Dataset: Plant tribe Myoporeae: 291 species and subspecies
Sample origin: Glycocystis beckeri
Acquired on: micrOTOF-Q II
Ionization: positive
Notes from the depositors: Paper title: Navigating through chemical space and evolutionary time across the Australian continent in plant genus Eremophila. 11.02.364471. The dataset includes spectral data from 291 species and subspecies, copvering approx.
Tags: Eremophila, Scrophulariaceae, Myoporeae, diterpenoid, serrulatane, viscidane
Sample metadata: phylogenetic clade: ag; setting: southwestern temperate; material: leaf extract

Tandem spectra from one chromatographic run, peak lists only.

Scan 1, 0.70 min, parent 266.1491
strong (>30%): 104.1068
medium (5-30%): 182.9616 200.9736 87.0425 218.9814 105.1119 122.0720 201.9744 85.0273 127.0458

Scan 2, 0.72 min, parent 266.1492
strong (>30%): 104.1069
medium (5-30%): 87.0432 85.0294 99.0429 218.9839 182.9647 69.0328 200.9765 105.1105
weak (<5%): 73.0279

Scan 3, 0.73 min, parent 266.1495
strong (>30%): 104.1070
medium (5-30%): 87.0432 99.0434 73.0277 69.0347 105.1071 85.0279 218.9851
weak (<5%): 122.0727 127.0410

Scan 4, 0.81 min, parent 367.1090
strong (>30%): 203.0560 365.1073
medium (5-30%): 185.0615 204.0560 193.0648 70.0633 365.1848

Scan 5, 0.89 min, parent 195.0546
strong (>30%): 121.0649 77.0379 91.0542 93.0689 103.0541
medium (5-30%): 149.0607 81.0679 79.0544 95.0508 105.0696

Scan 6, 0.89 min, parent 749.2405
strong (>30%): 195.0655 213.0758
medium (5-30%): 177.0544 196.0697 214.0802 149.0600 167.0710
weak (<5%): 357.1209 197.0788 163.0573

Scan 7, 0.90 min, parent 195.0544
strong (>30%): 121.0643 91.0542 77.0383 93.0699 103.0545
medium (5-30%): 149.0580 81.0700 105.0679 79.0538 81.0333

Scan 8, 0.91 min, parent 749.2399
strong (>30%): 195.0651 213.0755
medium (5-30%): 177.0557 196.0688 149.0603 214.0782 167.0694
weak (<5%): 357.1218 215.0892 163.0607

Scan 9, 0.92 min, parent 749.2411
strong (>30%): 195.0655 213.0765
medium (5-30%): 177.0551 196.0683 214.0790 149.0611 167.0705
weak (<5%): 375.1284 357.1175 197.0797

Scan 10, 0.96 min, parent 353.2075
strong (>30%): 155.1433 81.0696 163.0385 137.1329 95.0868 99.0800
medium (5-30%): 85.0655 173.1538 191.1736 69.0679

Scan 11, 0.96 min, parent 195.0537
strong (>30%): 121.0648 91.0543 77.0379 93.0705 103.0534
medium (5-30%): 149.0591 81.0704 122.0686 105.0707 95.0503

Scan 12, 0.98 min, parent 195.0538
strong (>30%): 121.0658 77.0379 93.0691 91.0547 149.0597
medium (5-30%): 103.0540 81.0684 105.0686 79.0545 122.0691

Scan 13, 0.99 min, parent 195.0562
strong (>30%): 121.0651 77.0386 91.0537 93.0703 103.0535
medium (5-30%): 149.0606 81.0696 122.0666 79.0527 81.0354

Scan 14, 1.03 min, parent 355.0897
strong (>30%): 163.0383
medium (5-30%): 195.0628 164.0393 149.0586 145.0304 81.0704 137.1483
weak (<5%): 135.0414 139.1273 155.1422

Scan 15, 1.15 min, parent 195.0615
strong (>30%): 121.0657 77.0369 91.0550 93.0699 103.0532
medium (5-30%): 79.0511 122.0702 149.0579 105.0682 131.0458

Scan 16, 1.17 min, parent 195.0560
strong (>30%): 121.0645 91.0544 77.0377 93.0700
medium (5-30%): 103.0541 149.0580 105.0681 105.0453 79.0546 81.0692

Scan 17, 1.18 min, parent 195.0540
strong (>30%): 121.0648 77.0387 91.0545 93.0693
medium (5-30%): 103.0544 149.0612 79.0529 95.0478 105.0430 131.0490

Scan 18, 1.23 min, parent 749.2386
strong (>30%): 195.0655 213.0760
medium (5-30%): 196.0688 177.0554 214.0801 167.0718 149.0599
weak (<5%): 357.1199 375.1272

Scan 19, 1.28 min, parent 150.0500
strong (>30%): 77.0387 91.0544
medium (5-30%): 121.0684 78.0441 65.0367 105.0416 103.0576 93.0690 95.0470 81.0344

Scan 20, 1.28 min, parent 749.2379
strong (>30%): 195.0653 213.0765
medium (5-30%): 196.0682 177.0549 214.0797 149.0611 167.0716
weak (<5%): 357.1178

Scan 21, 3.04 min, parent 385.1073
strong (>30%): 137.0593
medium (5-30%): 127.0394 138.0612 109.0316 85.0287 159.0277 99.0435 105.0164 115.0379
weak (<5%): 83.0454

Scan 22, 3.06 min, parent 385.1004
strong (>30%): 137.0598
medium (5-30%): 85.0275 127.0375 138.0640 159.0247 105.0170 99.0441 109.0270
weak (<5%): 188.1150 97.0306

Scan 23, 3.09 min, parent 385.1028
strong (>30%): 137.0586
medium (5-30%): 127.0374 138.0655 85.0277 145.0487 159.0275 87.0063 109.0307 97.0290
weak (<5%): 251.9662

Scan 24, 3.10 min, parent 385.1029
strong (>30%): 137.0601
medium (5-30%): 138.0623 85.0285 109.0286 127.0406 145.0498 159.0306 147.0261 105.0185
weak (<5%): 69.0337

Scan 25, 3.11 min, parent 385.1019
strong (>30%): 137.0603
medium (5-30%): 127.0370 109.0280 85.0278 138.0630 159.0274 99.0429
weak (<5%): 105.0156 145.0564

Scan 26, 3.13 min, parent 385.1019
strong (>30%): 137.0595
medium (5-30%): 127.0386 85.0287 159.0298 109.0278 105.0180 138.0615
weak (<5%): 145.0512 97.0306 87.0049

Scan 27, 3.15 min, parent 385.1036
strong (>30%): 137.0597
medium (5-30%): 127.0389 85.0280 138.0608 109.0251 97.0276 105.0164 69.0331 159.0293
weak (<5%): 99.0438

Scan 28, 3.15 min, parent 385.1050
strong (>30%): 137.0599
medium (5-30%): 85.0295 127.0391 138.0655 109.0286 159.0287
weak (<5%): 145.0474 97.0275 105.0226 99.0473

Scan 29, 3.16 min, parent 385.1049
strong (>30%): 137.0600
medium (5-30%): 138.0637 85.0281 127.0368 105.0180
weak (<5%): 73.0257 97.0278 128.0409 109.0302 69.0347

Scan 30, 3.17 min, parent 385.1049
strong (>30%): 137.0597
medium (5-30%): 138.0611 85.0267 127.0414 109.0292 105.0170 159.0251 145.0468
weak (<5%): 97.0286 99.0394

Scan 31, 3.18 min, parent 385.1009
strong (>30%): 137.0597
medium (5-30%): 138.0653 127.0391 85.0276 145.0533 109.0270 105.0173 159.0287
weak (<5%): 81.0341 87.0411

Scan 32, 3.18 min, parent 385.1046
strong (>30%): 137.0595
medium (5-30%): 85.0285 127.0397 138.0619 109.0278 105.0182
weak (<5%): 97.0298 159.0319 69.0359 145.0486

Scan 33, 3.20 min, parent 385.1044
strong (>30%): 137.0595
medium (5-30%): 138.0637 109.0278 127.0414 85.0272
weak (<5%): 87.0058 81.0311 105.0237 99.0445

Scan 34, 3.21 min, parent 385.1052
strong (>30%): 137.0595
medium (5-30%): 127.0408 85.0293 138.0631 109.0293 159.0292 145.0474 97.0273
weak (<5%): 105.0199 81.0318

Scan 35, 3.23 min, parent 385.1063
strong (>30%): 137.0597
medium (5-30%): 127.0407 85.0280 138.0648 159.0303 109.0270
weak (<5%): 145.0495 97.0255 81.0340

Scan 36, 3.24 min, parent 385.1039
strong (>30%): 137.0594
medium (5-30%): 85.0277 127.0396 138.0623 109.0269 145.0494
weak (<5%): 159.0312 81.0344

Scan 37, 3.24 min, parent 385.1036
strong (>30%): 137.0605
medium (5-30%): 138.0617 85.0287 127.0403
weak (<5%): 97.0298 109.0292 99.0407 105.0165 159.0318

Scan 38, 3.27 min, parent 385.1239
strong (>30%): 137.0592
medium (5-30%): 138.0621 127.0402 85.0289 159.0280
weak (<5%): 97.0300 109.0287 105.0167 129.0154

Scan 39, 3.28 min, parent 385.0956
strong (>30%): 137.0603
medium (5-30%): 127.0396 85.0275 138.0616 105.0158 109.0289
weak (<5%): 145.0444 87.0073 159.0303

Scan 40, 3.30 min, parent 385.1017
strong (>30%): 137.0594
medium (5-30%): 85.0289 138.0634 127.0392 159.0280 109.0280
weak (<5%): 81.0326 87.0085 145.0513

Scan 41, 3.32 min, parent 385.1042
strong (>30%): 137.0593
medium (5-30%): 85.0286 138.0625 127.0388 145.0501 97.0283 159.0305 109.0285
weak (<5%): 87.0082

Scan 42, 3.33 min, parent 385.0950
strong (>30%): 137.0599
medium (5-30%): 138.0634 127.0405 85.0288 159.0293 109.0280 145.0513
weak (<5%): 99.0462 97.0325 81.0327

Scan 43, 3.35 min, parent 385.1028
strong (>30%): 137.0602
medium (5-30%): 127.0388 138.0634 85.0275 159.0287
weak (<5%): 105.0202 109.0286 145.0540

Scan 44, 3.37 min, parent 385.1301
strong (>30%): 137.0595
medium (5-30%): 85.0276 127.0392 138.0636 159.0264 109.0291
weak (<5%): 99.0425 87.0063

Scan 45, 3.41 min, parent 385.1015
strong (>30%): 137.0600
medium (5-30%): 138.0632 85.0285 127.0385 109.0274 105.0167
weak (<5%): 159.0292 97.0273 87.0093 145.0479

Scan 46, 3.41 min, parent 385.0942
strong (>30%): 137.0593
medium (5-30%): 85.0274 138.0619 127.0401
weak (<5%): 109.0291 159.0265 145.0494 81.0340 105.0158 87.0071

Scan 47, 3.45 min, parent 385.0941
strong (>30%): 137.0602
medium (5-30%): 127.0392 85.0279 138.0621 109.0263
weak (<5%): 145.0499 87.0090 159.0289 97.0281

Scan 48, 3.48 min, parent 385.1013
strong (>30%): 137.0603
medium (5-30%): 85.0277 127.0395 138.0635 159.0283 109.0281
weak (<5%): 87.0066 145.0495 105.0190 97.0279

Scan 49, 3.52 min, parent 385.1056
strong (>30%): 137.0598
medium (5-30%): 127.0379 85.0277 138.0632 109.0300 159.0271
weak (<5%): 87.0086 105.0181

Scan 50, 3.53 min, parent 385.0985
strong (>30%): 137.0601
medium (5-30%): 127.0392 138.0627 85.0280 159.0278 109.0277 145.0492
weak (<5%): 105.0177 97.0258 87.0073

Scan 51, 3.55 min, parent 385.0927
strong (>30%): 137.0598
medium (5-30%): 138.0632 127.0392 85.0287 109.0279 105.0190
weak (<5%): 159.0309 87.0083 97.0278 99.0445

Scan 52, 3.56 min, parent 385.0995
strong (>30%): 137.0601
medium (5-30%): 127.0383 85.0273 138.0626 109.0275 159.0277
weak (<5%): 105.0173 145.0495 69.0338 97.0303

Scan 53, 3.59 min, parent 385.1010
strong (>30%): 137.0597
medium (5-30%): 138.0639 127.0388 85.0272 159.0281
weak (<5%): 145.0490 87.0061 99.0435 97.0275 109.0285

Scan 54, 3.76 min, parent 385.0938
strong (>30%): 137.0601
medium (5-30%): 138.0616 85.0280 127.0384 105.0172 159.0310
weak (<5%): 145.0499 109.0290 97.0290 87.0072

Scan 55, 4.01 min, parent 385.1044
strong (>30%): 137.0600
medium (5-30%): 127.0389 138.0628 85.0277 109.0275 97.0282 105.0171 69.0321 159.0287
weak (<5%): 87.0079

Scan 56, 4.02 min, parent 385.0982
strong (>30%): 137.0602
medium (5-30%): 138.0644 85.0295 159.0285 127.0404 207.1506 97.0299
weak (<5%): 109.0316 69.0321 105.0192

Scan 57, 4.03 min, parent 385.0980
strong (>30%): 137.0593
medium (5-30%): 127.0399 85.0284 138.0625 159.0287 109.0306
weak (<5%): 145.0457 87.0077 207.1351 97.0284

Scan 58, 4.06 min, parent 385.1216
strong (>30%): 137.0600
medium (5-30%): 127.0379 138.0632 85.0275 159.0254 109.0285 105.0182 123.0811
weak (<5%): 207.1396 69.0339

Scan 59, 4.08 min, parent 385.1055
strong (>30%): 137.0598
medium (5-30%): 109.0261 85.0268 138.0612 127.0385 159.0277 145.0484
weak (<5%): 95.0867 123.0822 149.0951

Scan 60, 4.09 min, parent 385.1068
strong (>30%): 137.0606
medium (5-30%): 138.0618 85.0284 159.0288 127.0395 105.0193 109.0274 123.0801 149.0946
weak (<5%): 81.0340
